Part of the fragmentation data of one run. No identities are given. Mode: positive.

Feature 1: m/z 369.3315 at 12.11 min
147.109[100]
161.123[81]
369.331[50]
135.109[48]
105.063[37]
215.167[32]
109.095[31]
107.079[30]
119.079[28]
149.125[26]
175.139[22]
133.094[21]
243.196[17]
123.109[16]
203.170[16]
287.258[16]
121.095[16]
259.227[14]

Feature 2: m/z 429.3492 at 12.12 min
165.082[100]
191.096[22]
149.086[22]
163.102[18]
205.111[18]
177.081[17]
175.101[14]
166.085[11]
159.108[10]
261.168[8]
189.114[8]
164.106[7]
429.351[7]
233.140[7]
206.111[7]
93.068[6]
177.118[6]
109.092[6]

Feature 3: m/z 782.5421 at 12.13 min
184.070[100]
185.069[51]
782.539[26]
124.995[17]
186.069[7]

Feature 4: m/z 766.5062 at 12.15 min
184.065[100]
625.492[58]
626.494[25]
339.275[20]
627.505[17]
185.068[11]
340.279[7]
186.069[6]
203.170[5]
341.289[5]
330.265[5]
628.510[5]
265.241[5]
124.994[4]
763.567[4]
133.097[4]

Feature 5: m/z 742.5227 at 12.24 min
601.506[100]
602.511[44]
603.519[29]
605.534[11]
184.069[9]
604.522[8]
265.246[7]
599.490[7]
263.231[6]
337.266[6]
306.274[6]
308.287[5]
109.098[5]
339.282[5]

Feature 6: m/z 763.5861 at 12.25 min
184.070[100]
185.073[22]
186.074[10]
760.560[5]

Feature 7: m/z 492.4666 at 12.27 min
236.231[100]
254.244[30]
184.072[23]
237.237[22]
264.261[19]
236.272[10]
123.116[9]
264.130[9]
94.075[8]
170.991[8]
437.052[8]
252.262[7]
113.957[7]
197.041[7]
235.221[7]
492.465[7]
255.232[7]
256.257[7]

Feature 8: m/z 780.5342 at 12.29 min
184.069[100]
146.978[15]
597.471[11]
780.534[9]
721.461[7]
575.491[4]

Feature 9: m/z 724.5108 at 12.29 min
361.265[100]
184.068[40]
362.267[32]
364.252[30]
279.261[22]
203.174[14]
266.278[13]
269.218[11]
583.498[10]
337.265[9]
584.495[8]
135.113[8]
119.084[8]
133.098[6]
438.289[6]
185.072[6]
163.142[6]
109.098[5]

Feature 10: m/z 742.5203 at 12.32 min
601.505[100]
602.508[42]
603.516[19]
605.534[12]
265.245[9]
109.098[7]
263.230[6]
306.273[6]
184.068[5]
337.266[5]
135.113[4]
339.279[4]

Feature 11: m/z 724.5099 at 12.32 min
361.265[100]
364.252[31]
362.268[26]
279.261[18]
184.069[17]
266.276[15]
583.495[13]
203.174[11]
269.218[8]
330.271[7]
147.113[6]
105.067[6]
133.098[6]
121.097[6]
365.254[6]
131.081[5]
119.082[5]
129.052[5]

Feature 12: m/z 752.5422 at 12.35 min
184.069[100]
361.265[76]
387.280[34]
392.283[31]
362.270[22]
307.291[15]
363.279[14]
203.175[14]
613.511[10]
388.282[10]
175.110[9]
364.252[8]
609.510[8]
175.143[7]
611.530[7]
294.309[7]
119.082[6]
145.099[6]

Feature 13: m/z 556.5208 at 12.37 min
538.510[100]
282.275[92]
300.284[82]
264.264[80]
539.512[36]
256.261[30]
318.293[29]
520.505[24]
301.287[23]
283.279[19]
556.524[19]
270.279[15]
265.250[15]
540.517[13]
257.259[11]
266.249[10]
107.083[9]
271.275[8]

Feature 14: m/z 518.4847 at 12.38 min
262.248[100]
263.251[27]
280.259[25]
250.248[21]
256.261[10]
168.963[9]
194.063[8]
251.248[7]
109.101[7]
100.960[7]
502.461[7]
163.119[6]
347.124[6]
516.349[6]
119.079[6]
264.258[6]
270.983[6]
111.078[6]

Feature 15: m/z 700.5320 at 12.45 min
337.275[100]
338.279[27]
364.263[16]
263.240[10]
279.270[10]
339.289[9]
266.287[9]
559.513[9]
365.270[7]
313.272[6]
147.119[6]
95.086[5]
133.101[5]
161.134[5]
338.327[4]
438.302[4]
264.244[4]

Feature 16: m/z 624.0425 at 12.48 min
622.039[100]
540.014[14]
558.023[6]
477.995[5]
476.000[5]

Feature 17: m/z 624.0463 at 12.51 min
622.042[100]
540.017[14]
477.999[6]
558.030[4]

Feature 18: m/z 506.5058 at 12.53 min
250.258[100]
264.276[22]
251.265[19]
268.270[12]
252.272[11]
250.110[10]
238.262[9]
264.311[8]
109.104[8]
180.870[7]
193.188[7]
184.077[6]
376.901[6]
117.086[6]
239.262[6]
96.083[6]
240.262[5]
362.288[5]

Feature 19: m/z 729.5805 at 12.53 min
337.282[100]
589.534[48]
590.538[27]
184.078[26]
339.295[25]
585.540[23]
392.304[22]
338.285[20]
586.540[13]
362.287[13]
294.322[12]
307.302[11]
263.241[9]
363.291[9]
587.552[9]
95.088[8]
340.303[8]
135.119[7]

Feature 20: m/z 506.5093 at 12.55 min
250.261[100]
264.276[22]
251.263[21]
268.270[21]
238.258[19]
269.272[7]
252.273[6]
239.265[5]
379.354[5]
265.280[4]
156.055[4]
249.901[4]

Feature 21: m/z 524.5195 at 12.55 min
250.261[100]
251.263[21]
268.271[15]
264.276[11]
238.260[10]

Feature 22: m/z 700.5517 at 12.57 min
337.285[100]
338.289[22]
364.273[15]
266.292[11]
279.277[9]
559.531[9]
339.296[9]
135.121[7]
263.246[6]
175.151[4]

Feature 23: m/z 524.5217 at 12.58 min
250.261[100]
251.265[19]
268.272[15]
238.261[11]
264.278[8]

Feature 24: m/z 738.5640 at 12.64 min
184.078[100]
361.285[43]
601.537[29]
378.287[18]
362.290[15]
293.287[10]
185.084[9]
203.183[8]
599.521[8]
105.073[7]
280.308[7]
313.281[6]
161.135[6]
738.564[6]
600.549[6]
217.207[5]
50.060[5]
378.452[5]

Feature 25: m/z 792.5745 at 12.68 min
184.077[100]
651.547[36]
605.563[29]
606.567[16]
652.551[15]
185.079[10]
653.556[4]

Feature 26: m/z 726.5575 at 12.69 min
337.281[100]
589.531[32]
361.280[31]
338.283[22]
390.283[21]
119.088[17]
363.295[16]
279.273[13]
339.297[12]
364.268[12]
362.282[11]
585.533[11]
266.290[9]
263.241[9]
305.290[9]
306.288[9]
287.278[8]
586.550[8]

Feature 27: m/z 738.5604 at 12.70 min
184.077[100]
361.282[59]
378.285[21]
330.287[10]
121.104[9]
362.282[9]
280.302[9]
203.180[8]
293.290[7]
125.004[7]
129.057[7]
601.527[7]
452.329[5]
269.237[5]
379.283[5]
133.104[4]
131.089[4]
185.079[4]

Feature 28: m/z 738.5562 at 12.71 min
184.076[100]
361.279[65]
362.284[24]
378.282[22]
203.181[16]
293.286[11]
597.539[10]
330.283[9]
204.181[9]
280.303[8]
107.088[8]
379.289[7]
601.530[7]
599.508[7]
184.107[7]
135.119[7]
121.102[6]
119.086[6]

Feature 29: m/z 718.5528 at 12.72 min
184.077[100]
577.531[71]
578.530[30]
339.294[16]
575.515[14]
579.535[12]
239.241[9]
265.259[8]
135.123[8]
308.294[8]
282.283[5]
313.277[5]
266.256[4]
95.091[4]
576.518[4]

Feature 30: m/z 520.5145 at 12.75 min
264.271[100]
282.284[24]
252.271[14]
265.276[13]
256.264[6]
281.178[5]
469.388[4]
266.280[4]
204.097[4]

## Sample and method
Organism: Homo sapiens
Mass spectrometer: maXis
This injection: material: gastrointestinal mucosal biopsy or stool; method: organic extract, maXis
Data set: Human dataset
Repository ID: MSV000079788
